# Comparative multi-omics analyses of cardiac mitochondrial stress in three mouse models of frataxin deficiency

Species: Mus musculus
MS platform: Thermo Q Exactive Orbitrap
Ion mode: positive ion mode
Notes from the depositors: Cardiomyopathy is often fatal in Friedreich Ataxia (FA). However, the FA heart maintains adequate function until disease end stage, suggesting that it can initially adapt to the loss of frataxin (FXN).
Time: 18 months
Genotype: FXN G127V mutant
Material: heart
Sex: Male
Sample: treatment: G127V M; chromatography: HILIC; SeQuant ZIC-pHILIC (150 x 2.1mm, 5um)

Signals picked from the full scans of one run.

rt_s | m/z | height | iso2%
619 | 215.070 | 4.2e5 | -
619 | 523.049 | 4.0e5 | -
619 | 398.033 | 3.9e5 | -
620 | 248.113 | 2.2e7 | 1
620 | 773.078 | 3.9e5 | -
622 | 156.077 | 9.5e6 | -
622 | 136.062 | 1.7e6 | -
622 | 81.045 | 1.2e6 | -
622 | 108.011 | 9.6e5 | -
624 | 126.016 | 2.8e6 | -
624 | 230.045 | 3.9e5 | -
624 | 130.043 | 3.5e5 | -
625 | 158.154 | 7.0e5 | -
625 | 246.022 | 4.5e5 | -
625 | 234.097 | 3.5e5 | -
626 | 84.044 | 2.2e6 | -
626 | 108.011 | 1.9e6 | -
626 | 114.091 | 1.0e6 | -
626 | 643.107 | 4.8e5 | -
627 | 126.027 | 4.3e6 | 67
627 | 126.018 | 2.9e6 | -
627 | 126.030 | 7.9e5 | -
627 | 102.128 | 5.7e5 | -
628 | 501.066 | 1.2e7 | 16
628 | 127.025 | 1.1e7 | -
628 | 376.051 | 1.0e7 | 13
628 | 626.081 | 6.8e6 | 22
628 | 127.021 | 3.8e6 | -
628 | 147.070 | 2.4e6 | -
628 | 751.096 | 1.2e6 | 38
628 | 130.045 | 7.2e5 | -
628 | 147.066 | 5.5e5 | -
628 | 80.964 | 3.8e5 | -
629 | 126.022 | 4.8e8 | 5
629 | 251.037 | 4.5e7 | 9
629 | 167.049 | 4.0e7 | 5
629 | 143.049 | 1.8e7 | 5
629 | 518.093 | 2.7e6 | 19
629 | 108.011 | 1.8e6 | -
629 | 393.078 | 1.1e6 | -
629 | 876.111 | 9.9e5 | 34
629 | 148.004 | 9.3e5 | -
629 | 897.166 | 8.7e5 | -
629 | 252.035 | 4.5e5 | -
631 | 84.044 | 3.0e6 | -
631 | 127.019 | 1.9e6 | -
631 | 101.071 | 1.7e6 | -
631 | 397.106 | 6.5e5 | -
631 | 114.069 | 4.1e5 | -
632 | 147.076 | 3.6e8 | 1
632 | 130.050 | 1.1e8 | 1
632 | 148.080 | 2.0e7 | 1
632 | 171.076 | 1.1e7 | -
632 | 522.121 | 5.7e6 | 15
632 | 647.136 | 2.8e6 | 19
632 | 772.151 | 1.3e6 | 24
632 | 129.021 | 5.4e5 | -
632 | 131.047 | 4.4e5 | -
633 | 148.074 | 3.0e6 | -
633 | 126.036 | 3.9e5 | -
633 | 74.096 | 3.8e5 | -
633 | 125.985 | 3.8e5 | -
633 | 372.319 | 3.5e5 | -
634 | 147.083 | 2.5e6 | -
634 | 272.091 | 1.4e6 | -
634 | 130.055 | 7.2e5 | -
634 | 147.086 | 4.9e5 | -
635 | 83.060 | 4.3e6 | -
635 | 84.044 | 3.1e6 | -
635 | 104.071 | 1.5e6 | -
635 | 81.045 | 1.3e6 | -
635 | 384.089 | 4.1e5 | -
635 | 115.063 | 3.7e5 | -
637 | 371.316 | 1.4e6 | -
637 | 130.046 | 7.1e5 | -
637 | 216.063 | 4.6e5 | -
637 | 391.284 | 4.1e5 | -
638 | 171.149 | 1.7e6 | -
639 | 131.053 | 3.8e6 | -
639 | 90.055 | 1.7e6 | -
639 | 293.146 | 1.4e6 | -
640 | 122.081 | 5.1e6 | -
640 | 133.061 | 1.5e6 | -
640 | 273.108 | 3.5e5 | -
641 | 198.124 | 6.8e5 | -
641 | 124.087 | 3.9e5 | -
641 | 129.066 | 3.7e5 | -
643 | 118.086 | 2.0e6 | -
643 | 169.058 | 6.5e5 | -
644 | 133.061 | 5.5e6 | -
644 | 168.044 | 4.9e5 | -
644 | 231.109 | 3.9e5 | -
645 | 247.167 | 6.0e5 | -
645 | 220.118 | 5.9e5 | -
646 | 309.129 | 4.9e6 | -
646 | 291.119 | 6.8e5 | -
646 | 73.789 | 5.3e5 | -
646 | 789.132 | 5.1e5 | 11
649 | 664.117 | 1.3e7 | 6
649 | 132.077 | 1.1e7 | -
649 | 76.039 | 6.4e6 | -
650 | 133.061 | 9.2e6 | 1
650 | 156.077 | 5.2e6 | -
650 | 194.085 | 6.6e5 | -
651 | 123.055 | 5.6e6 | -
651 | 332.562 | 1.6e6 | -
651 | 117.066 | 9.6e5 | 23
651 | 686.099 | 6.1e5 | -
651 | 228.098 | 5.1e5 | 41
651 | 198.089 | 3.7e5 | -
651 | 87.055 | 3.6e5 | -
652 | 212.095 | 1.5e7 | 5
652 | 118.061 | 6.5e6 | 8
652 | 266.123 | 5.7e5 | -
652 | 338.156 | 4.4e5 | -
654 | 76.039 | 6.4e6 | -
654 | 227.114 | 5.3e6 | -
655 | 106.050 | 3.9e6 | -
656 | 76.039 | 7.4e6 | -
656 | 216.063 | 2.1e6 | -
657 | 122.081 | 6.3e6 | -
657 | 118.086 | 2.1e6 | -
657 | 198.085 | 8.1e5 | -
657 | 426.048 | 7.8e5 | -
657 | 150.076 | 3.5e5 | -
658 | 261.145 | 1.1e7 | 1
658 | 106.050 | 5.7e6 | -
658 | 399.145 | 3.2e6 | 4
658 | 171.113 | 6.9e5 | -
660 | 83.060 | 4.0e6 | -
660 | 559.159 | 1.5e6 | -
660 | 370.052 | 1.0e6 | -
660 | 81.045 | 1.0e6 | -
661 | 176.103 | 4.5e7 | 1
661 | 159.077 | 1.4e7 | 1
661 | 113.071 | 7.4e5 | -
661 | 116.071 | 5.3e5 | -
662 | 200.103 | 5.0e5 | -
662 | 177.101 | 4.9e5 | -
663 | 83.060 | 3.9e6 | -
663 | 348.088 | 3.9e5 | -
665 | 666.132 | 4.7e6 | 6
666 | 348.070 | 8.6e7 | 2
666 | 260.135 | 6.5e5 | -
667 | 136.062 | 3.6e6 | -
667 | 695.134 | 3.5e6 | 6
668 | 348.053 | 5.7e5 | -
669 | 83.060 | 4.3e6 | -
669 | 118.086 | 1.5e6 | -
671 | 184.073 | 7.2e7 | 1
671 | 531.137 | 2.7e6 | 4
671 | 288.075 | 2.2e6 | 5
671 | 136.097 | 4.8e5 | -
671 | 635.138 | 3.9e5 | -
671 | 251.070 | 3.6e5 | -
672 | 270.064 | 1.8e6 | 5
672 | 379.128 | 7.8e5 | 4
672 | 367.140 | 6.6e5 | -
674 | 118.086 | 1.5e6 | -
674 | 262.051 | 1.0e6 | -
675 | 171.149 | 1.3e6 | -
677 | 308.091 | 5.9e7 | 4
677 | 655.154 | 8.4e5 | 9
677 | 491.157 | 5.5e5 | -
678 | 245.113 | 1.4e6 | -
678 | 179.049 | 4.9e5 | 6
680 | 615.175 | 1.2e6 | 10
680 | 326.108 | 6.9e5 | -
680 | 136.097 | 6.1e5 | -
682 | 118.086 | 1.9e6 | -
683 | 637.159 | 4.7e5 | -
684 | 330.073 | 6.5e6 | 4
685 | 84.044 | 1.9e6 | -
685 | 346.047 | 4.8e5 | -
686 | 156.077 | 1.9e6 | -
688 | 148.065 | 1.4e6 | -
688 | 90.055 | 7.1e5 | -
688 | 194.085 | 4.3e5 | -
688 | 148.070 | 3.6e5 | -
689 | 130.050 | 2.8e7 | 1
689 | 84.044 | 2.2e6 | -
689 | 149.058 | 8.2e5 | -
689 | 233.150 | 3.7e5 | -
690 | 148.061 | 2.2e8 | 1
690 | 102.055 | 3.1e6 | -
690 | 171.076 | 3.1e6 | -
690 | 81.045 | 1.1e6 | -
690 | 295.114 | 8.5e5 | -
691 | 212.095 | 6.0e6 | 4
691 | 317.083 | 6.9e5 | 16
691 | 333.061 | 6.8e5 | -
691 | 480.114 | 3.9e5 | -
693 | 288.075 | 1.8e6 | 5
693 | 171.149 | 1.5e6 | -
693 | 435.128 | 8.2e5 | -
693 | 192.024 | 6.5e5 | -
693 | 310.057 | 5.7e5 | -
693 | 234.077 | 5.4e5 | -
694 | 81.045 | 1.0e6 | -
694 | 137.071 | 7.9e5 | -
694 | 148.068 | 6.2e5 | -
696 | 768.123 | 7.1e5 | 9
697 | 231.098 | 1.6e6 | -
697 | 162.076 | 1.3e6 | -
699 | 489.115 | 3.6e6 | 4
701 | 511.097 | 6.0e5 | -
701 | 293.084 | 3.6e5 | -
702 | 116.034 | 8.6e5 | -
704 | 206.152 | 1.1e6 | -
705 | 134.045 | 1.4e7 | 1
705 | 88.039 | 1.0e6 | -
706 | 276.119 | 8.0e5 | -
707 | 156.077 | 1.4e6 | -
707 | 137.071 | 1.3e6 | -
707 | 305.029 | 4.9e5 | -
709 | 178.009 | 7.5e5 | -
709 | 527.159 | 4.2e5 | -
711 | 249.064 | 4.2e5 | -
713 | 118.086 | 2.1e6 | -
715 | 233.150 | 6.1e5 | -
718 | 310.113 | 2.5e6 | 2
718 | 292.103 | 6.3e5 | -
719 | 83.060 | 2.8e6 | -
719 | 384.115 | 1.3e6 | 3
720 | 262.103 | 4.5e5 | -
721 | 202.071 | 3.9e5 | -
723 | 173.021 | 1.1e7 | 1
723 | 345.035 | 1.9e6 | 2
723 | 140.011 | 1.8e6 | 2
723 | 195.003 | 1.8e6 | -
723 | 314.040 | 1.0e6 | -
723 | 98.984 | 9.4e5 | -
723 | 367.017 | 5.4e5 | -
723 | 283.046 | 3.6e5 | -
724 | 142.027 | 5.1e6 | 1
724 | 83.060 | 2.5e6 | -
724 | 190.048 | 8.6e5 | -
727 | 560.079 | 9.7e5 | 4
734 | 325.043 | 8.1e5 | -
735 | 337.172 | 4.2e5 | -
737 | 212.043 | 9.3e6 | -
737 | 305.047 | 1.3e6 | 8
738 | 257.090 | 1.1e6 | -
738 | 296.098 | 3.6e5 | -
741 | 428.037 | 5.9e6 | 3
742 | 118.086 | 2.0e6 | -
742 | 241.049 | 1.1e6 | 4
742 | 450.019 | 4.6e5 | -
746 | 608.089 | 8.2e5 | 6
748 | 122.081 | 3.9e6 | -
750 | 147.077 | 1.8e6 | -
750 | 171.149 | 1.3e6 | -
750 | 447.068 | 1.0e6 | 3
751 | 371.036 | 4.5e5 | -
752 | 349.054 | 3.0e6 | 2
753 | 83.060 | 2.6e6 | -
753 | 204.087 | 2.1e6 | -
753 | 137.046 | 1.2e6 | -
753 | 186.076 | 6.2e5 | -
753 | 138.055 | 5.0e5 | -
756 | 205.118 | 1.0e6 | -
756 | 324.059 | 5.8e5 | -
757 | 144.982 | 4.0e5 | -
757 | 242.642 | 3.6e5 | -
765 | 109.029 | 3.9e5 | -
769 | 283.019 | 1.4e6 | 2
769 | 278.064 | 6.0e5 | -
769 | 291.130 | 5.1e5 | -
770 | 243.027 | 1.3e6 | 2
770 | 175.144 | 4.9e5 | -
773 | 132.077 | 2.7e6 | -
773 | 118.086 | 2.1e6 | -
773 | 261.037 | 1.4e6 | 2
783 | 142.948 | 4.5e5 | -
791 | 132.077 | 2.8e6 | -
791 | 147.077 | 9.7e5 | -
792 | 136.062 | 2.0e6 | -
795 | 386.047 | 4.2e5 | -
796 | 203.150 | 1.6e6 | -
797 | 364.065 | 2.4e6 | -
797 | 136.062 | 2.2e6 | -
803 | 83.060 | 2.1e6 | -
804 | 278.064 | 2.0e6 | 2
804 | 283.019 | 1.6e6 | 2
804 | 521.067 | 5.7e5 | 5
805 | 261.037 | 1.6e6 | 2
805 | 225.016 | 1.1e6 | -
805 | 243.027 | 9.8e5 | -
805 | 127.039 | 7.0e5 | -
808 | 123.055 | 2.6e6 | -
808 | 171.149 | 1.4e6 | -
808 | 181.029 | 8.9e5 | -
812 | 132.077 | 4.7e6 | -
812 | 162.113 | 2.0e6 | -
812 | 126.022 | 7.2e5 | -
812 | 204.123 | 6.8e5 | -
812 | 268.104 | 6.4e5 | -
812 | 229.155 | 3.8e5 | -
814 | 83.060 | 1.8e6 | -
816 | 181.028 | 8.8e5 | -
818 | 179.129 | 1.2e6 | -
821 | 508.004 | 3.8e5 | -
822 | 136.062 | 1.9e6 | -
824 | 83.060 | 2.4e6 | -
825 | 357.250 | 2.9e6 | 2
830 | 189.160 | 7.8e6 | -
830 | 112.087 | 5.2e5 | -
831 | 613.160 | 4.3e6 | 10
833 | 635.142 | 6.6e5 | -
835 | 83.060 | 2.3e6 | -
843 | 136.062 | 1.8e6 | -
846 | 142.948 | 3.6e5 | -
850 | 136.062 | 1.8e6 | -
850 | 181.028 | 1.0e6 | -
850 | 114.091 | 9.0e5 | -
852 | 122.081 | 2.5e6 | -
852 | 667.084 | 6.1e5 | 7
856 | 191.139 | 3.8e5 | -
861 | 291.082 | 3.7e5 | -
869 | 122.081 | 2.2e6 | -
869 | 136.062 | 1.9e6 | -
870 | 118.086 | 2.0e6 | -
870 | 368.041 | 1.1e6 | 4
877 | 123.055 | 2.6e6 | -
877 | 136.062 | 1.8e6 | -
877 | 338.030 | 1.2e6 | 4
888 | 161.129 | 9.2e5 | -
891 | 136.062 | 1.8e6 | -
900 | 122.081 | 2.3e6 | -
903 | 123.055 | 2.5e6 | -
903 | 236.998 | 3.8e5 | -
907 | 246.181 | 6.3e6 | 1
911 | 122.081 | 2.0e6 | -
919 | 464.082 | 8.1e5 | 3
927 | 136.062 | 1.7e6 | -
942 | 136.062 | 1.7e6 | -
942 | 189.135 | 4.2e5 | -
947 | 191.077 | 3.6e5 | -
948 | 130.086 | 2.2e6 | -
950 | 147.113 | 1.1e7 | -
950 | 148.116 | 7.3e5 | -
953 | 136.062 | 1.7e6 | -
961 | 136.062 | 1.6e6 | -
962 | 175.119 | 3.8e6 | -
969 | 123.055 | 2.6e6 | -
969 | 114.091 | 9.6e5 | -
973 | 136.062 | 1.7e6 | -
974 | 171.149 | 1.4e6 | -
974 | 130.159 | 7.6e5 | -
975 | 114.066 | 1.8e7 | -
975 | 132.077 | 4.9e6 | -
975 | 162.112 | 3.3e6 | -
975 | 122.081 | 2.9e6 | -
975 | 118.086 | 2.4e6 | -
975 | 204.123 | 1.1e6 | -
975 | 147.076 | 7.6e5 | -
975 | 160.133 | 6.1e5 | -
975 | 229.155 | 5.4e5 | -
975 | 148.060 | 3.5e5 | -
978 | 175.119 | 1.3e7 | -
978 | 83.060 | 1.9e6 | -
978 | 197.101 | 5.0e5 | -
990 | 181.028 | 1.2e6 | -
990 | 165.051 | 8.4e5 | -
994 | 123.055 | 2.5e6 | -
994 | 122.081 | 2.0e6 | -
994 | 118.086 | 1.9e6 | -
994 | 136.062 | 1.7e6 | -
1009 | 122.081 | 1.8e6 | -
1009 | 136.062 | 1.6e6 | -
1017 | 123.055 | 2.5e6 | -
1020 | 122.081 | 1.8e6 | -
1028 | 136.062 | 1.5e6 | -
1035 | 102.128 | 5.5e5 | -
1036 | 181.029 | 1.0e6 | -
1036 | 88.112 | 5.5e5 | -
1039 | 186.034 | 3.9e5 | -
1042 | 114.091 | 9.3e5 | -
1043 | 123.055 | 2.5e6 | -
1046 | 136.062 | 1.6e6 | -
1048 | 128.954 | 5.2e5 | -
